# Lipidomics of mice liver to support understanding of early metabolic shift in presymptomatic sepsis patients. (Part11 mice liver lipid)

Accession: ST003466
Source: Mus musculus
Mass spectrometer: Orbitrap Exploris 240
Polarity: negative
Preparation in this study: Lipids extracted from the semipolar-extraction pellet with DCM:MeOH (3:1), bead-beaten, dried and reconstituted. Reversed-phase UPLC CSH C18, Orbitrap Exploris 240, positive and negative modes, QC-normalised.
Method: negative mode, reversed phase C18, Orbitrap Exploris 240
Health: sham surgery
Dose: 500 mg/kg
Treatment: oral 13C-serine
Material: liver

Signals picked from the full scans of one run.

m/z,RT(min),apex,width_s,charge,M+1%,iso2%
252.997,2.22,1.1e5,42,-,-,-
271.007,2.22,8.7e4,56,-,-,-
404.164,2.22,7.5e4,3,-,-,-
476.100,2.22,6.5e4,3,-,-,-
637.050,2.23,1.8e5,4,1,45,34
591.119,2.23,7.6e4,3,-,-,-
785.093,2.23,5.9e4,3,-,-,-
502.137,2.23,5.8e4,7,-,-,-
671.099,2.24,1.7e5,4,1,54,44
652.105,2.24,9.3e4,8,-,-,-
787.066,2.26,1.3e5,3,1,69,48
313.238,2.26,1.0e5,4,-,-,-
200.859,2.28,1.7e5,3,-,-,-
653.081,2.28,8.0e4,3,1,54,37
234.761,2.30,8.5e4,45,-,-,-
528.862,2.31,7.7e4,3,-,-,-
464.315,2.32,1.0e5,4,-,-,-
644.789,2.32,7.5e4,6,-,-,-
627.067,2.33,3.9e5,4,1,56,26
645.072,2.33,2.2e5,4,-,-,-
608.987,2.33,2.0e5,3,-,-,-
593.097,2.33,1.8e5,3,-,-,-
592.138,2.33,1.6e5,3,-,-,-
590.063,2.33,1.5e5,4,-,-,-
621.092,2.33,1.4e5,4,-,-,-
201.071,2.33,1.2e5,5,-,-,-
583.985,2.33,9.9e4,3,-,-,-
628.806,2.33,8.5e4,5,-,-,-
553.009,2.33,8.2e4,3,-,-,-
450.844,2.33,7.1e4,7,-,-,-
410.899,2.33,6.8e4,21,-,-,-
342.051,2.33,6.3e4,40,-,-,-
230.766,2.33,6.1e4,40,-,-,-
524.111,2.35,3.3e5,4,1,46,32
533.118,2.35,2.5e5,4,1,39,-
591.137,2.35,2.4e5,4,-,-,-
544.039,2.35,1.9e5,3,1,52,-
203.074,2.35,1.9e5,4,-,-,-
645.992,2.35,1.5e5,5,1,52,75
619.016,2.35,1.4e5,5,-,-,-
594.014,2.35,1.4e5,4,-,-,-
524.850,2.35,1.1e5,5,-,-,-
308.907,2.35,1.1e5,119,-,-,-
227.492,2.35,1.0e5,6,-,-,-
424.911,2.35,1.0e5,7,-,-,-
669.113,2.35,8.1e4,3,-,-,-
553.087,2.35,7.7e4,5,-,-,-
212.911,2.35,7.3e4,16,-,-,-
635.002,2.35,6.6e4,5,-,-,-
501.087,2.36,3.4e5,4,1,40,-
924.240,2.36,2.2e5,3,-,-,-
389.076,2.36,1.5e5,5,-,-,-
300.902,2.36,7.1e4,7,-,-,-
491.190,2.37,3.0e5,3,-,-,-
398.132,2.37,2.3e5,3,-,-,-
441.207,2.37,1.6e5,3,-,-,-
444.068,2.37,9.6e4,3,-,-,-
607.137,2.37,8.8e4,3,-,-,-
413.212,2.37,7.7e4,3,-,-,-
539.148,2.37,7.5e4,3,-,-,-
356.923,2.37,7.0e4,12,-,-,-
308.935,2.37,6.4e4,33,-,-,-
362.873,2.37,6.1e4,15,-,-,-
442.071,2.38,3.3e5,3,-,-,-
408.161,2.38,3.0e5,3,1,29,-
379.158,2.38,2.7e5,3,1,41,-
279.233,2.38,9.4e4,3,-,-,-
400.129,2.38,8.2e4,2,-,-,-
208.977,2.38,6.8e4,21,-,-,-
533.236,2.38,6.4e4,3,-,-,-
671.100,2.39,8.7e4,4,1,61,-
219.892,2.39,6.8e4,5,-,-,-
595.096,2.40,1.3e5,4,1,47,35
633.983,2.40,9.4e4,3,-,-,-
642.015,2.40,7.6e4,3,-,-,-
651.103,2.41,3.9e5,4,1,49,32
787.066,2.41,9.4e4,3,-,-,-
631.986,2.41,8.5e4,3,-,-,-
670.028,2.41,6.0e4,5,-,-,-
200.859,2.45,1.8e5,3,-,-,-
306.937,2.49,7.5e4,42,-,-,-
419.180,2.52,1.1e5,4,1,28,-
228.960,2.53,1.5e5,34,-,-,-
607.059,2.58,1.1e5,4,1,44,31
200.859,2.66,2.6e5,6,-,-,-
207.837,2.66,2.3e5,30,-,-,-
205.840,2.66,2.0e5,30,-,-,-
215.868,2.66,1.7e5,28,-,-,-
217.866,2.66,1.0e5,34,-,-,-
229.920,2.66,8.1e4,19,-,-,-
239.949,2.66,7.6e4,14,-,-,-
303.939,2.66,6.4e4,16,-,-,-
209.834,2.69,7.7e4,29,-,-,-
578.187,2.69,5.8e4,3,-,-,-
228.846,2.71,5.8e4,30,-,-,-
223.839,2.77,5.8e4,30,-,-,-
204.974,2.78,1.6e5,40,-,-,-
651.103,2.78,1.4e5,5,1,59,34
419.180,2.78,1.2e5,4,1,27,-
254.957,2.80,1.3e5,44,-,-,-
